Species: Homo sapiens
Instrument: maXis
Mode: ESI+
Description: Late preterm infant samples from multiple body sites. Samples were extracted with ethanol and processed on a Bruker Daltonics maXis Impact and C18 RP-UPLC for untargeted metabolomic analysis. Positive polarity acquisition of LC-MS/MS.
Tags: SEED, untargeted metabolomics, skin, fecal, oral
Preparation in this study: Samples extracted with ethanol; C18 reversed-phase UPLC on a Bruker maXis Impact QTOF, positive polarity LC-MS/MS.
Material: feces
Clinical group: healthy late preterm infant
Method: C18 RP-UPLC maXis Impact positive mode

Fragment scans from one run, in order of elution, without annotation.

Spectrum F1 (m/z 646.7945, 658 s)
[(117.0916,76)  (155.0784,35)  (174.0707,52)  (175.1343,36)  (313.1972,46)  (337.1083,58)  (351.2238,35)  (380.2481,38)  (389.2520,57)  (409.2695,52)  (438.2885,44)  (447.2949,100)  (467.3099,54)  (496.3341,39)  (505.3383,82)  (525.3523,44)  (563.3788,39)  (621.4249,73)]

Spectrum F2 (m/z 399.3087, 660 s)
[(109.1014,5)  (115.9635,5)  (116.9716,8)  (117.9589,4)  (133.9731,4)  (147.1176,7)  (161.1308,5)  (175.1480,3)  (215.1837,4)  (396.4223,41)  (397.2847,4)  (397.4275,21)  (399.3104,100)]

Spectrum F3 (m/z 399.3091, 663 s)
[(95.0864,4)  (102.0949,4)  (115.9649,10)  (116.9733,3)  (133.9758,5)  (147.1154,5)  (149.9864,3)  (161.1329,6)  (396.4209,43)  (397.4280,19)  (399.3103,100)]

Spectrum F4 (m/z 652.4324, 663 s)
[(174.0738,27)  (203.0932,16)  (232.1156,16)  (247.0478,16)  (249.0652,20)  (305.0882,13)  (307.1066,11)  (337.1071,64)  (338.1104,13)  (365.1454,16)  (505.3371,14)  (597.3124,10)  (621.4187,13)  (648.4379,11)  (648.7802,93)  (649.1159,100)  (649.4482,45)  (649.7832,15)]

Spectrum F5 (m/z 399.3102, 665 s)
[(115.9656,8)  (116.9726,8)  (117.9623,5)  (133.9746,9)  (396.4207,20)  (397.2959,4)  (397.4222,13)  (399.3094,100)]

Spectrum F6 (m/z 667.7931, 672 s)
[(117.0919,4)  (174.0719,3)  (175.1324,5)  (331.2089,3)  (371.2444,4)  (380.2525,3)  (389.2569,6)  (409.2650,5)  (409.7718,3)  (438.2862,5)  (447.2929,8)  (467.3104,4)  (496.3266,3)  (505.3347,5)  (525.3545,3)  (563.3784,7)  (621.4232,7)  (667.7924,100)]

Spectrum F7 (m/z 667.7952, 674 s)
[(117.0919,6)  (175.1351,3)  (186.1250,3)  (313.2009,4)  (351.2264,4)  (371.2412,3)  (380.2492,4)  (389.2519,7)  (409.2724,5)  (438.2906,6)  (447.2948,7)  (467.3092,5)  (496.3344,3)  (496.8373,3)  (505.3364,7)  (563.3810,6)  (621.4201,5)  (667.7929,100)]

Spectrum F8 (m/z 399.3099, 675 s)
[(115.9659,14)  (116.9747,4)  (117.9605,6)  (133.9760,7)  (397.2968,4)  (399.3095,100)]

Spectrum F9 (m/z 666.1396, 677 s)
[(117.0938,60)  (175.1338,56)  (233.1784,32)  (313.2008,33)  (380.2480,41)  (389.2547,64)  (409.2720,50)  (438.2918,61)  (438.7946,42)  (447.2959,100)  (467.3108,51)  (467.8107,35)  (496.3299,45)  (505.3366,79)  (525.3539,36)  (563.3781,57)  (564.3828,33)  (621.4211,74)]

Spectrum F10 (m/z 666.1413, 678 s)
[(117.0921,72)  (175.1348,57)  (233.1755,34)  (351.2248,44)  (380.2487,53)  (389.2528,82)  (409.2715,70)  (409.7680,31)  (438.2890,78)  (447.2935,100)  (448.2947,38)  (467.3120,70)  (467.8106,46)  (496.3333,52)  (505.3367,88)  (525.3538,34)  (563.3763,57)  (621.4196,92)]

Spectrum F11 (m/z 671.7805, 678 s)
[(174.0734,4)  (203.0931,9)  (249.0634,8)  (307.1027,5)  (423.1929,5)  (481.2325,5)  (505.3368,5)  (539.2769,4)  (563.3766,6)  (621.4157,5)  (667.7965,12)  (668.1306,100)  (668.4607,55)  (668.7977,36)  (669.1346,8)]

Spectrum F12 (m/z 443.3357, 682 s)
[(147.1186,5)  (177.0208,5)  (179.0670,11)  (259.0332,8)  (264.1021,8)  (315.0977,9)  (333.1120,7)  (352.6808,78)  (353.1795,26)  (353.6800,45)  (354.1826,20)  (354.6775,9)  (389.1717,23)  (441.3597,5)  (443.3359,100)]

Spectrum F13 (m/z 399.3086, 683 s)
[(115.9656,13)  (116.9723,9)  (147.1195,5)  (248.0681,3)  (352.6808,4)  (397.3803,3)  (399.3091,100)]

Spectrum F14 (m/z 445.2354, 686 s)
[(179.0695,9)  (259.0369,8)  (315.0979,9)  (333.1036,4)  (353.1793,4)  (389.1709,12)  (443.3378,100)  (445.2328,33)]

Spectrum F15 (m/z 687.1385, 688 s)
[(117.0912,5)  (175.1356,5)  (215.1456,4)  (351.2222,4)  (389.2462,4)  (409.2666,7)  (438.2917,8)  (438.7947,3)  (447.2965,5)  (467.3134,8)  (467.8169,4)  (496.3309,4)  (505.3376,6)  (525.3561,5)  (563.3683,5)  (621.4145,6)  (679.4640,4)  (687.1418,100)]

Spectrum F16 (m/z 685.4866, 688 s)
[(117.0926,37)  (175.1346,37)  (186.1255,36)  (215.1471,28)  (313.1989,39)  (380.2469,49)  (389.2505,48)  (409.2635,35)  (438.2920,65)  (447.2923,100)  (467.3074,50)  (496.3311,60)  (505.3369,58)  (525.3524,28)  (563.3888,37)  (621.4178,53)  (679.4598,67)  (680.4677,28)]

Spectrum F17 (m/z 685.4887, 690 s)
[(117.0911,31)  (175.1333,47)  (233.1749,28)  (313.1997,28)  (351.2237,30)  (371.2440,33)  (380.2541,34)  (389.2531,48)  (409.2672,72)  (438.2899,55)  (447.2947,100)  (467.3093,36)  (505.3382,64)  (525.3618,31)  (563.3729,63)  (621.4171,33)  (679.4660,60)  (680.4642,35)]

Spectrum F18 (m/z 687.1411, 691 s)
[(351.2258,3)  (371.2418,3)  (380.2473,3)  (389.2535,6)  (409.2694,3)  (409.7729,3)  (438.2902,6)  (438.7866,3)  (447.2941,6)  (467.3111,4)  (496.3318,5)  (505.3360,5)  (525.3563,4)  (525.8548,3)  (563.3810,5)  (621.4192,5)  (679.4650,5)  (687.1409,100)]

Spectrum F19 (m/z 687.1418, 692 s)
[(117.0927,3)  (186.1250,3)  (351.2258,2)  (380.2482,4)  (389.2504,5)  (409.2725,4)  (438.2921,6)  (438.7885,3)  (447.2952,5)  (467.3102,4)  (467.8144,3)  (496.3331,3)  (505.3367,6)  (563.3755,2)  (621.4216,4)  (679.4623,6)  (680.4709,3)  (687.1407,100)]

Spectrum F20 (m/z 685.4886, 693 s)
[(117.0924,83)  (175.1330,41)  (351.2256,42)  (380.2450,45)  (380.7465,39)  (389.2516,71)  (409.2717,87)  (438.2920,93)  (447.2947,88)  (467.3060,79)  (467.8137,45)  (496.3338,58)  (505.3351,88)  (525.3564,66)  (563.3772,59)  (621.4214,95)  (679.4625,100)  (680.4675,41)]

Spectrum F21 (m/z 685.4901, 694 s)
[(117.0916,52)  (175.1339,45)  (186.1264,47)  (313.2035,40)  (351.2285,50)  (380.2506,59)  (389.2510,96)  (409.2677,91)  (438.2904,60)  (438.7942,52)  (447.2934,96)  (467.3102,72)  (467.8159,41)  (496.3346,63)  (505.3374,70)  (563.3787,84)  (621.4224,94)  (679.4623,100)]

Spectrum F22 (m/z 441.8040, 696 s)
[(97.0288,58)  (115.9663,62)  (133.9758,100)  (135.9698,44)  (179.0675,49)  (259.0335,81)  (389.1708,45)  (439.5019,43)]

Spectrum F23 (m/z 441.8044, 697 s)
[(97.0281,30)  (115.9618,100)  (133.9757,54)  (264.2603,36)  (315.1015,35)  (389.1703,53)]

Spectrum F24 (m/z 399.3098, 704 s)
[(95.0868,6)  (105.0713,6)  (115.9654,7)  (116.9740,7)  (133.1028,7)  (133.9761,5)  (135.1154,4)  (135.9716,4)  (147.1188,11)  (161.1343,7)  (173.1347,3)  (397.2977,5)  (397.3814,6)  (399.3097,100)]

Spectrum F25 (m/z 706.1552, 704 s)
[(313.1967,5)  (365.1373,67)  (366.1410,10)  (380.2487,7)  (389.2574,8)  (408.2591,5)  (409.2758,5)  (438.2946,8)  (438.7904,4)  (447.2983,6)  (467.2498,4)  (467.3126,8)  (467.8147,4)  (496.3320,8)  (524.3478,4)  (554.3672,6)  (621.4230,5)  (706.1524,100)]

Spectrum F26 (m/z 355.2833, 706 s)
[(115.9640,5)  (353.1950,7)  (355.2835,100)]

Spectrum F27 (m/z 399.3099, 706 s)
[(109.1019,5)  (115.9645,10)  (117.9630,4)  (135.9722,3)  (147.1172,6)  (149.1326,5)  (155.0111,3)  (161.1333,5)  (175.1420,3)  (397.3759,3)  (399.3095,100)]

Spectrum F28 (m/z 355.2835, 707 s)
[(353.1599,6)  (353.2180,6)  (355.2837,100)]

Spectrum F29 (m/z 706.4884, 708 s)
[(175.1323,4)  (365.1377,21)  (366.1402,4)  (371.2415,3)  (380.2478,5)  (389.2541,3)  (409.2657,7)  (409.7720,3)  (438.2929,8)  (447.2917,5)  (467.3098,4)  (496.3356,6)  (496.8332,3)  (505.3294,3)  (563.3771,5)  (621.4196,6)  (679.4608,4)  (706.4869,100)]

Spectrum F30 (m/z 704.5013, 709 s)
[(186.1245,23)  (313.2014,21)  (365.1380,100)  (366.1375,34)  (371.2404,20)  (380.2494,29)  (389.2504,24)  (409.2698,39)  (438.2916,63)  (438.7869,20)  (447.2933,33)  (467.3111,43)  (496.3297,20)  (505.3344,29)  (525.3525,27)  (563.3784,40)  (621.4205,20)  (679.4639,33)]

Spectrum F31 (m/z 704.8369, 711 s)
[(117.0898,29)  (175.1356,25)  (233.1741,29)  (313.1991,30)  (365.1381,100)  (380.2419,27)  (389.2526,40)  (409.2643,56)  (438.2907,53)  (438.7930,39)  (447.2887,41)  (467.3115,44)  (496.3341,40)  (505.3364,29)  (525.3525,32)  (563.3766,29)  (621.4221,39)  (679.4649,47)]

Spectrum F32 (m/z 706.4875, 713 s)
[(117.0918,4)  (175.1327,2)  (365.1354,8)  (380.2479,3)  (389.2533,3)  (409.2717,6)  (409.7709,2)  (438.2887,4)  (447.2918,4)  (467.3099,5)  (467.8143,2)  (496.3302,5)  (505.3362,3)  (525.3536,3)  (563.3745,3)  (621.4245,2)  (679.4649,3)  (706.4882,100)]

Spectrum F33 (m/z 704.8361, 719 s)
[(117.0912,40)  (186.1244,50)  (365.1367,100)  (380.2496,49)  (389.2516,57)  (409.2685,67)  (409.7699,38)  (438.2887,96)  (438.7913,40)  (447.2902,79)  (467.3108,77)  (467.8129,46)  (496.3286,69)  (505.3336,68)  (525.3546,45)  (563.3790,49)  (621.4186,71)  (679.4641,62)]
